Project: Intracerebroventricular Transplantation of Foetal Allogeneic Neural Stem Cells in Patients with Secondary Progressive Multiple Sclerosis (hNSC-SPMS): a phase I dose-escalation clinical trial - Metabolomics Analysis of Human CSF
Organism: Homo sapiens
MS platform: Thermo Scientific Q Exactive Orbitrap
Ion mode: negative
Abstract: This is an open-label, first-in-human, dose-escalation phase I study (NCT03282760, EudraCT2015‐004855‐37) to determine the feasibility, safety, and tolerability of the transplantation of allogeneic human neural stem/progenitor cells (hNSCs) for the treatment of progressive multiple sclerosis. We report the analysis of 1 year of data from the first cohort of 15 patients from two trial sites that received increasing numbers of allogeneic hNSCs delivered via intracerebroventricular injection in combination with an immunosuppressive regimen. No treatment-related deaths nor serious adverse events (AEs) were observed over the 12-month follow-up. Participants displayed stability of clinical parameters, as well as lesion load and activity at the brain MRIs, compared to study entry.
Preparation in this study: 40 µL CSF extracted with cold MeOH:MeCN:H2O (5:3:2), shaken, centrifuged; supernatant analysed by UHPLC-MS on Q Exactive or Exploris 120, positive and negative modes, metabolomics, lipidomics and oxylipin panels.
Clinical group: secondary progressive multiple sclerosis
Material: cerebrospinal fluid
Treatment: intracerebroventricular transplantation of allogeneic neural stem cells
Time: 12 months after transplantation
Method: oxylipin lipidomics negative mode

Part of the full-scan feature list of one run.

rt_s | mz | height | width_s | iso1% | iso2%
47 | 167.8333 | 2.2e5 | 7 | - | -
47 | 264.7811 | 2.0e5 | 4 | - | -
47 | 148.8628 | 1.9e5 | 4 | - | -
47 | 155.8646 | 1.8e5 | 2 | - | -
47 | 198.0977 | 1.7e5 | 2 | - | -
47 | 196.0961 | 1.4e5 | 1 | - | -
47 | 217.8657 | 1.4e5 | 4 | - | -
47 | 257.8370 | 1.0e5 | 3 | - | -
47 | 180.8588 | 9.3e4 | 4 | - | -
47 | 221.8422 | 7.8e4 | 5 | - | -
47 | 308.7595 | 7.5e4 | 4 | - | -
47 | 259.8163 | 7.3e4 | 5 | - | -
47 | 556.5711 | 7.3e4 | 3 | - | -
47 | 318.7458 | 6.7e4 | 3 | - | -
47 | 436.6597 | 6.5e4 | 3 | - | -
47 | 212.0202 | 6.4e4 | 5 | - | -
47 | 494.6185 | 5.8e4 | 3 | - | -
47 | 310.9029 | 5.7e4 | 4 | - | -
47 | 380.6984 | 5.3e4 | 3 | - | -
47 | 586.7296 | 5.1e4 | 3 | - | -
47 | 440.6548 | 4.8e4 | 3 | - | -
47 | 670.4911 | 4.6e4 | 2 | - | -
47 | 672.4894 | 4.6e4 | 2 | - | -
47 | 252.9444 | 4.2e4 | 3 | - | -
47 | 644.6887 | 4.1e4 | 4 | - | -
47 | 398.6954 | 3.8e4 | 3 | - | -
47 | 536.5999 | 3.8e4 | 3 | - | -
47 | 103.0023 | 3.3e4 | 3 | - | -
47 | 468.6904 | 3.0e4 | 3 | - | -
48 | 197.5181 | 1.5e5 | 2 | - | -
48 | 161.8415 | 1.4e5 | 4 | - | -
48 | 195.5255 | 1.4e5 | 2 | - | -
48 | 171.0056 | 1.1e5 | 6 | - | -
48 | 219.8625 | 7.4e4 | 3 | - | -
48 | 362.7239 | 6.6e4 | 3 | - | -
48 | 159.8442 | 6.4e4 | 4 | - | -
48 | 498.6125 | 5.4e4 | 2 | - | -
48 | 223.9177 | 5.1e4 | 13 | - | -
48 | 308.9059 | 5.0e4 | 4 | - | -
48 | 252.9514 | 4.8e4 | 3 | - | -
48 | 610.5352 | 4.2e4 | 2 | - | -
48 | 138.9696 | 4.2e4 | 4 | - | -
48 | 583.6675 | 4.1e4 | 3 | - | -
48 | 241.7932 | 3.9e4 | 5 | - | -
48 | 182.8609 | 3.7e4 | 2 | - | -
48 | 410.7312 | 3.7e4 | 4 | - | -
48 | 158.8458 | 2.0e5 | 4 | - | -
48 | 250.9544 | 1.3e5 | 4 | - | -
48 | 251.8636 | 8.6e4 | 3 | - | -
48 | 172.8416 | 8.4e4 | 2 | - | -
48 | 174.8386 | 7.8e4 | 2 | - | -
48 | 114.9328 | 6.5e4 | 5 | - | -
48 | 146.0448 | 6.2e4 | 5 | - | -
48 | 642.6913 | 4.9e4 | 4 | - | -
48 | 465.7526 | 4.6e4 | 3 | - | -
48 | 702.6472 | 4.5e4 | 2 | - | -
48 | 340.7122 | 3.9e4 | 4 | - | -
48 | 336.9112 | 3.6e4 | 3 | - | -
48 | 338.7150 | 3.3e4 | 4 | - | -
48 | 353.8585 | 1.4e5 | 4 | - | -
48 | 147.9373 | 1.0e5 | 5 | - | -
48 | 290.0883 | 8.4e4 | 4 | - | -
48 | 388.8747 | 6.7e4 | 4 | - | -
48 | 169.8334 | 6.0e4 | 4 | - | -
48 | 466.8181 | 5.9e4 | 4 | - | -
48 | 216.8553 | 5.7e4 | 2 | - | -
48 | 386.8778 | 5.5e4 | 5 | - | -
48 | 154.9179 | 5.2e4 | 21 | - | -
48 | 355.8556 | 5.1e4 | 3 | - | -
48 | 350.7863 | 4.6e4 | 5 | - | -
48 | 220.9832 | 4.6e4 | 4 | - | -
48 | 316.8878 | 3.8e4 | 3 | - | -
48 | 107.9057 | 3.7e4 | 3 | - | -
48 | 410.7432 | 3.3e4 | 4 | - | -
48 | 168.8491 | 2.5e4 | 3 | - | -
49 | 117.9274 | 1.9e5 | 6 | - | -
49 | 351.8615 | 1.6e5 | 4 | - | -
49 | 297.9186 | 9.6e4 | 5 | - | -
49 | 253.8606 | 8.8e4 | 3 | - | -
49 | 350.9011 | 8.0e4 | 5 | - | -
49 | 584.7332 | 7.6e4 | 4 | - | -
49 | 525.7085 | 6.4e4 | 4 | - | -
49 | 455.7813 | 5.6e4 | 4 | - | -
49 | 366.0575 | 5.3e4 | 3 | - | -
49 | 467.7499 | 5.0e4 | 3 | - | -
49 | 274.1047 | 4.8e4 | 6 | - | -
49 | 523.7111 | 4.8e4 | 2 | - | -
49 | 218.8525 | 4.6e4 | 2 | - | -
49 | 524.7771 | 4.6e4 | 3 | - | -
49 | 330.8012 | 3.3e4 | 3 | - | -
49 | 419.8046 | 3.1e4 | 3 | - | -
49 | 235.9180 | 2.8e5 | 11 | - | -
49 | 317.8817 | 2.6e5 | 4 | - | -
49 | 408.8597 | 9.4e4 | 4 | - | -
49 | 410.8566 | 9.1e4 | 4 | - | -
49 | 468.8151 | 7.7e4 | 4 | - | -
49 | 526.7741 | 7.5e4 | 4 | - | -
49 | 395.8252 | 6.4e4 | 4 | - | -
49 | 352.7832 | 5.7e4 | 5 | - | -
49 | 397.8222 | 5.4e4 | 5 | - | -
